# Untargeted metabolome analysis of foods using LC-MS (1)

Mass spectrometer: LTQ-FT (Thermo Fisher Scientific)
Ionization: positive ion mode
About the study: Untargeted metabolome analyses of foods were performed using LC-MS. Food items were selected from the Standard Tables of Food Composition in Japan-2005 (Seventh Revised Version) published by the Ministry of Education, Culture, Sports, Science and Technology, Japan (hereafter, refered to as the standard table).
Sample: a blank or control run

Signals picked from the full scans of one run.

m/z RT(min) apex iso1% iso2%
426.288 64.00 2.6e3 - -
198.185 64.04 3.1e3 - -
266.232 64.04 2.5e3 - -
613.806 64.04 2.3e3 - -
364.269 64.07 3.3e3 - -
373.240 64.07 2.4e3 - -
448.259 64.10 2.1e3 - -
690.567 64.13 3.6e3 - -
355.230 64.16 3.1e3 - -
396.259 64.16 2.7e3 - -
327.271 64.20 2.1e3 - -
343.266 64.23 3.4e3 - -
325.210 64.23 2.5e3 - -
480.169 64.23 2.2e3 - -
230.175 64.23 2.2e3 - -
552.435 64.26 3.0e3 - -
396.259 64.26 2.5e3 - -
200.237 64.26 2.4e3 - -
359.261 64.26 2.3e3 - -
517.964 64.30 3.4e3 - -
357.245 64.33 4.6e3 - -
408.277 64.33 3.6e3 - -
392.287 64.33 2.3e3 - -
387.219 64.36 2.3e3 - -
1381.047 64.36 2.2e3 - -
341.250 64.39 2.9e3 - -
518.337 64.39 2.5e3 - -
360.238 64.42 3.9e3 - -
519.709 64.42 3.2e3 78 -
396.259 64.45 2.8e3 - -
516.849 64.45 2.3e3 - -
440.267 64.48 4.9e3 - -
359.261 64.48 3.5e3 - -
373.240 64.48 3.3e3 - -
613.828 64.51 5.1e3 - -
789.196 64.51 3.4e3 - -
346.258 64.51 3.1e3 - -
518.710 64.51 2.7e3 - -
198.185 64.51 2.2e3 - -
311.221 64.51 2.2e3 - -
448.537 64.55 2.3e3 - -
436.254 64.55 2.2e3 - -
266.232 64.58 3.7e3 - -
520.336 64.58 3.3e3 - -
343.211 64.58 2.7e3 - -
520.461 64.61 4.0e3 - -
552.431 64.64 3.2e3 - -
396.259 64.64 2.9e3 - -
392.264 64.64 2.4e3 - -
424.951 64.64 2.3e3 - -
325.210 64.64 2.1e3 - -
360.238 64.70 3.4e3 - -
613.839 64.70 2.7e3 - -
355.230 64.70 2.3e3 - -
364.269 64.73 3.2e3 - -
373.240 64.73 2.8e3 - -
426.288 64.73 2.8e3 - -
322.186 64.73 2.6e3 - -
460.370 64.73 2.6e3 - -
552.441 64.73 2.5e3 - -
613.821 64.77 4.1e3 - -
394.603 64.77 2.7e3 - -
424.958 64.77 2.5e3 - -
376.233 64.77 2.5e3 - -
611.950 64.77 2.2e3 - -
325.201 64.77 2.2e3 - -
357.245 64.80 4.0e3 - -
390.267 64.80 2.7e3 - -
376.287 64.83 2.2e3 - -
396.259 64.86 3.2e3 - -
325.210 64.86 2.7e3 - -
565.603 64.86 2.3e3 - -
392.287 64.90 3.4e3 - -
311.221 64.90 2.4e3 - -
357.245 64.93 3.9e3 - -
364.269 64.93 3.1e3 - -
517.467 64.93 2.3e3 - -
343.266 64.96 4.6e3 - -
322.186 65.00 4.6e3 - -
394.612 65.00 2.9e3 - -
373.240 65.03 3.0e3 - -
394.608 65.03 2.5e3 - -
279.159 65.03 2.4e3 - -
311.221 65.03 2.4e3 - -
448.259 65.03 2.3e3 - -
396.259 65.06 3.1e3 - -
394.617 65.06 2.8e3 - -
422.256 65.06 2.3e3 - -
440.267 65.09 4.0e3 - -
519.584 65.09 3.2e3 - -
304.284 65.09 2.8e3 - -
449.940 65.09 2.5e3 - -
426.288 65.12 2.8e3 - -
552.460 65.16 2.9e3 - -
424.972 65.16 2.6e3 - -
198.185 65.19 2.6e3 - -
424.966 65.22 2.2e3 - -
357.245 65.25 4.4e3 - -
1109.857 65.25 2.3e3 - -
422.256 65.28 2.7e3 - -
360.237 65.28 2.5e3 - -
394.298 65.28 2.4e3 - -
346.258 65.28 2.3e3 - -
364.269 65.31 3.9e3 - -
249.206 65.31 3.8e3 - -
1381.055 65.34 2.3e3 - -
359.261 65.37 2.7e3 - -
297.242 65.37 2.2e3 - -
378.248 65.40 5.4e3 - -
394.606 65.40 2.8e3 - -
311.221 65.44 2.8e3 - -
266.232 65.44 2.5e3 - -
373.240 65.44 2.5e3 - -
357.245 65.47 4.9e3 - -
613.816 65.47 3.7e3 - -
690.565 65.50 3.7e3 - -
408.277 65.54 3.9e3 - -
1109.819 65.54 2.3e3 - -
327.271 65.54 2.1e3 - -
360.238 65.57 3.6e3 - -
343.266 65.57 3.3e3 - -
394.599 65.57 2.6e3 - -
364.233 65.57 2.5e3 - -
364.269 65.60 4.0e3 - -
426.288 65.63 3.7e3 - -
396.259 65.63 3.2e3 27 -
336.201 65.63 2.5e3 - -
311.221 65.67 2.9e3 - -
422.256 65.67 2.7e3 - -
279.159 65.67 2.2e3 - -
690.551 65.70 4.2e3 - -
341.250 65.70 4.1e3 - -
552.443 65.70 2.5e3 - -
424.961 65.70 2.5e3 - -
336.201 65.73 2.7e3 - -
387.219 65.73 2.4e3 - -
373.240 65.73 2.3e3 - -
376.233 65.73 2.3e3 - -
355.229 65.77 2.7e3 - -
346.258 65.77 2.4e3 - -
480.169 65.80 2.9e3 - -
343.266 65.83 3.8e3 - -
360.238 65.83 3.8e3 - -
359.261 65.83 3.4e3 - -
198.185 65.83 2.8e3 - -
613.829 65.86 4.1e3 - -
690.557 65.86 4.1e3 - -
479.848 65.86 3.8e3 - -
373.240 65.86 3.7e3 - -
376.287 65.86 3.0e3 - -
789.200 65.86 2.7e3 - -
387.219 65.86 2.7e3 - -
1381.066 65.86 2.6e3 - -
380.227 65.86 2.4e3 - -
325.200 65.86 2.2e3 - -
458.277 65.86 2.1e3 - -
422.256 65.89 2.7e3 - -
502.226 65.89 2.4e3 - -
451.069 65.89 2.3e3 - -
516.228 65.93 2.3e3 - -
390.266 65.96 3.0e3 - -
325.210 65.96 2.3e3 - -
392.264 65.96 2.3e3 - -
229.162 65.96 2.2e3 - -
364.269 65.99 3.2e3 - -
516.723 65.99 2.2e3 - -
343.211 66.02 2.1e3 - -
304.284 66.05 4.5e3 - -
341.250 66.05 3.8e3 - -
346.258 66.05 3.7e3 - -
357.245 66.08 5.0e3 - -
327.271 66.08 2.5e3 - -
325.201 66.08 2.3e3 - -
690.533 66.12 4.2e3 - -
424.951 66.12 3.1e3 - -
789.175 66.12 2.9e3 - -
1381.022 66.12 2.5e3 - -
394.598 66.12 2.3e3 - -
229.162 66.12 2.2e3 - -
690.523 66.15 3.9e3 - -
392.287 66.15 3.1e3 - -
552.423 66.15 2.6e3 - -
440.267 66.18 3.5e3 - -
1109.865 66.18 2.5e3 - -
311.221 66.18 2.3e3 - -
1121.997 66.21 2.5e3 - -
341.250 66.24 3.3e3 - -
279.159 66.24 2.7e3 - -
373.240 66.28 3.5e3 - -
392.287 66.28 3.3e3 - -
422.256 66.28 2.7e3 - -
355.230 66.31 3.8e3 - -
394.243 66.31 2.7e3 - -
376.287 66.31 2.3e3 - -
311.221 66.34 3.1e3 - -
327.271 66.34 2.6e3 - -
387.220 66.34 2.3e3 - -
360.238 66.37 4.3e3 - -
613.813 66.37 3.8e3 - -
518.088 66.37 3.4e3 - -
